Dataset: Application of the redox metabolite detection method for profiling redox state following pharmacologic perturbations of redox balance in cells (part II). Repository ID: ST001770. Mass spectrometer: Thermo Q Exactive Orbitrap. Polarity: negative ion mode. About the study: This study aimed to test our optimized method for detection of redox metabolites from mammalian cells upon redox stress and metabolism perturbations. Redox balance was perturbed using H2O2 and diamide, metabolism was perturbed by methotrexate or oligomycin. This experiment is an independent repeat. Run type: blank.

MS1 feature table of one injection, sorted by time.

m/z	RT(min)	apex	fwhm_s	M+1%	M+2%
125.061	2.53	2.8e4	17	-	-
125.024	2.53	2.4e4	74	-	-
265.164	2.53	2.3e4	33	-	-
282.911	2.53	2.3e4	15	-	-
241.181	2.53	1.7e4	7	-	-
187.134	2.53	1.7e4	9	-	-
313.175	2.53	1.5e4	24	-	-
247.170	2.53	1.4e4	9	-	-
329.233	2.53	1.3e4	9	-	-
234.150	2.57	3.0e4	11	-	-
158.082	2.57	2.1e4	9	-	-
290.945	2.57	2.0e4	17	-	-
252.091	2.57	1.9e4	4	-	-
132.930	2.57	1.8e4	9	-	-
145.984	2.57	1.7e4	9	-	-
241.108	2.57	1.7e4	10	-	-
246.898	2.57	1.6e4	11	-	-
97.030	2.57	1.6e4	11	-	-
323.169	2.57	1.4e4	15	-	-
490.303	2.57	1.3e4	7	-	-
109.041	2.60	2.8e4	50	-	-
227.093	2.60	2.6e4	8	-	-
80.012	2.60	2.5e4	17	-	-
401.291	2.60	2.3e4	7	-	-
154.947	2.60	2.0e4	9	-	-
454.318	2.60	1.9e4	4	-	-
429.323	2.60	1.7e4	26	-	-
386.183	2.60	1.5e4	20	-	-
490.874	2.60	1.5e4	11	-	-
159.030	2.60	1.5e4	9	-	-
239.066	2.60	1.3e4	7	-	-
145.014	2.64	2.2e4	24	-	-
149.995	2.64	2.0e4	20	-	-
225.161	2.64	2.0e4	11	-	-
209.155	2.64	1.9e4	15	-	-
133.945	2.64	1.9e4	31	-	-
433.950	2.64	1.8e4	26	-	-
295.207	2.64	1.5e4	11	-	-
492.871	2.64	1.4e4	9	-	-
302.866	2.64	1.3e4	9	-	-
201.077	2.68	2.5e4	57	-	-
390.832	2.68	2.0e4	17	-	-
113.036	2.68	1.9e4	9	-	-
313.015	2.68	1.3e4	13	-	-
126.031	2.71	2.4e4	9	-	-
101.981	2.71	2.3e4	83	-	-
141.056	2.71	2.2e4	17	-	-
365.177	2.71	2.1e4	10	-	-
123.056	2.71	2.1e4	9	-	-
288.887	2.71	2.0e4	13	-	-
74.033	2.71	2.0e4	11	-	-
115.007	2.71	1.9e4	9	-	-
178.992	2.71	1.8e4	13	-	-
140.035	2.71	1.6e4	9	-	-
243.124	2.71	1.6e4	7	-	-
229.145	2.71	1.6e4	7	-	-
137.967	2.71	1.6e4	17	-	-
74.025	2.71	1.6e4	13	-	-
181.087	2.71	1.6e4	9	-	-
348.883	2.71	1.4e4	4	-	-
282.911	2.75	2.8e4	8	-	-
226.182	2.75	2.8e4	12	-	-
79.957	2.75	2.2e4	13	-	-
295.138	2.75	1.9e4	15	-	-
298.247	2.75	1.6e4	7	-	-
228.161	2.75	1.6e4	7	-	-
239.202	2.75	1.6e4	13	-	-
295.907	2.75	1.3e4	9	-	-
269.212	2.79	2.8e4	22	-	-
236.174	2.79	2.2e4	13	-	-
293.195	2.79	1.6e4	13	-	-
125.097	2.79	1.5e4	9	-	-
365.165	2.79	1.4e4	9	-	-
257.240	2.79	1.3e4	9	-	-
466.988	2.79	1.3e4	26	-	-
379.882	2.79	1.3e4	24	-	-
173.046	2.82	2.2e4	15	-	-
250.948	2.82	2.1e4	7	-	-
96.009	2.82	2.1e4	9	-	-
197.155	2.82	2.1e4	11	-	-
166.041	2.82	2.1e4	24	-	-
356.997	2.82	1.9e4	7	-	-
271.228	2.82	1.8e4	7	-	-
267.161	2.82	1.7e4	20	-	-
351.162	2.82	1.7e4	22	-	-
365.071	2.82	1.5e4	11	-	-
229.935	2.82	1.4e4	7	-	-
448.842	2.82	1.3e4	11	-	-
86.025	2.86	2.5e4	57	-	-
180.990	2.86	2.4e4	13	-	-
93.019	2.86	2.3e4	11	-	-
309.102	2.86	2.0e4	39	-	-
158.082	2.86	1.9e4	17	-	-
251.165	2.86	1.9e4	14	-	-
309.280	2.86	1.5e4	11	-	-
254.076	2.89	2.9e4	9	-	-
158.072	2.89	2.4e4	9	-	-
223.077	2.89	2.0e4	14	-	-
180.060	2.89	1.7e4	9	-	-
241.181	2.89	1.7e4	15	-	-
290.945	2.89	1.5e4	11	-	-
243.124	2.89	1.5e4	9	-	-
461.063	2.89	1.4e4	20	-	-
275.013	2.89	1.4e4	17	-	-
197.082	2.93	2.6e4	9	-	-
252.091	2.93	2.3e4	11	-	-
213.150	2.93	2.3e4	24	-	-
93.018	2.93	2.2e4	22	-	-
235.182	2.93	2.1e4	9	-	-
348.883	2.93	1.7e4	14	-	-
291.160	2.93	1.5e4	11	-	-
445.318	2.93	1.4e4	17	-	-
152.072	2.97	2.8e4	59	-	-
124.040	2.97	2.7e4	44	-	-
107.934	2.97	2.3e4	44	-	-
130.096	2.97	2.3e4	20	-	-
192.912	2.97	2.1e4	15	-	-
119.008	2.97	2.1e4	9	-	-
192.103	2.97	2.0e4	24	-	-
226.109	2.97	2.0e4	7	-	-
299.149	2.97	1.7e4	26	-	-
127.004	2.97	1.6e4	24	-	-
125.900	2.97	1.5e4	9	-	-
152.989	2.97	1.5e4	15	-	-
215.129	2.97	1.5e4	13	-	-
397.199	2.97	1.5e4	24	-	-
356.281	2.97	1.4e4	21	-	-
254.919	2.97	1.4e4	26	-	-
371.967	2.97	1.3e4	9	-	-
125.061	3.00	2.1e4	20	-	-
456.835	3.00	2.0e4	20	-	-
433.950	3.00	1.9e4	13	-	-
255.160	3.00	1.5e4	9	-	-
341.206	3.00	1.4e4	13	-	-
230.155	3.00	1.4e4	15	-	-
328.156	3.02	1.3e4	26	-	-
212.002	3.04	2.9e4	22	-	-
245.039	3.04	2.4e4	14	-	-
315.056	3.04	2.3e4	11	-	-
264.908	3.04	2.1e4	13	-	-
178.992	3.04	2.0e4	13	-	-
377.143	3.04	1.8e4	20	-	-
239.129	3.04	1.8e4	8	-	-
295.207	3.04	1.6e4	7	-	-
221.082	3.04	1.4e4	21	-	-
434.843	3.08	2.2e4	14	-	-
243.160	3.08	1.8e4	9	-	-
105.056	3.08	1.7e4	15	-	-
365.072	3.08	1.4e4	9	-	-
248.928	3.10	1.7e4	15	-	-
419.874	3.10	1.3e4	10	-	-
299.099	3.11	2.2e4	15	-	-
313.175	3.11	1.8e4	31	-	-
96.009	3.11	1.6e4	13	-	-
305.994	3.11	1.5e4	7	-	-
471.141	3.11	1.4e4	7	-	-
241.108	3.11	1.3e4	9	-	-
251.165	3.15	2.6e4	11	-	-
201.077	3.15	2.4e4	18	-	-
367.947	3.15	1.9e4	15	-	-
328.017	3.15	1.9e4	18	-	-
313.015	3.15	1.9e4	20	-	-
270.252	3.15	1.8e4	13	-	-
227.165	3.15	1.8e4	8	-	-
174.041	3.15	1.7e4	13	-	-
173.046	3.15	1.7e4	15	-	-
381.028	3.15	1.4e4	9	-	-
288.887	3.19	2.1e4	10	-	-
215.093	3.19	1.9e4	31	-	-
250.948	3.19	1.9e4	17	-	-
290.945	3.19	1.5e4	8	-	-
262.152	3.19	1.5e4	9	-	-
353.216	3.19	1.5e4	12	-	-
390.832	3.19	1.5e4	11	-	-
396.990	3.19	1.3e4	15	-	-
523.940	3.22	2.3e4	42	-	-
177.129	3.22	2.0e4	31	-	-
133.066	3.22	2.0e4	15	-	-
233.191	3.22	1.9e4	13	-	-
311.223	3.22	1.9e4	20	-	-
330.010	3.22	1.8e4	22	-	-
328.169	3.22	1.8e4	11	-	-
379.882	3.22	1.7e4	42	-	-
213.143	3.22	1.7e4	9	-	-
471.142	3.22	1.6e4	7	-	-
158.073	3.22	1.6e4	9	-	-
378.874	3.22	1.6e4	13	-	-
242.104	3.22	1.4e4	7	-	-
156.067	3.26	2.9e4	31	-	-
114.020	3.26	2.6e4	24	-	-
183.139	3.26	2.3e4	13	-	-
168.013	3.26	2.2e4	15	-	-
121.066	3.26	1.7e4	13	-	-
212.075	3.26	1.7e4	13	-	-
142.051	3.26	1.7e4	13	-	-
197.155	3.26	1.6e4	15	-	-
271.228	3.26	1.5e4	7	-	-
239.202	3.26	1.4e4	9	-	-
386.183	3.26	1.3e4	17	-	-
228.161	3.26	1.3e4	4	-	-
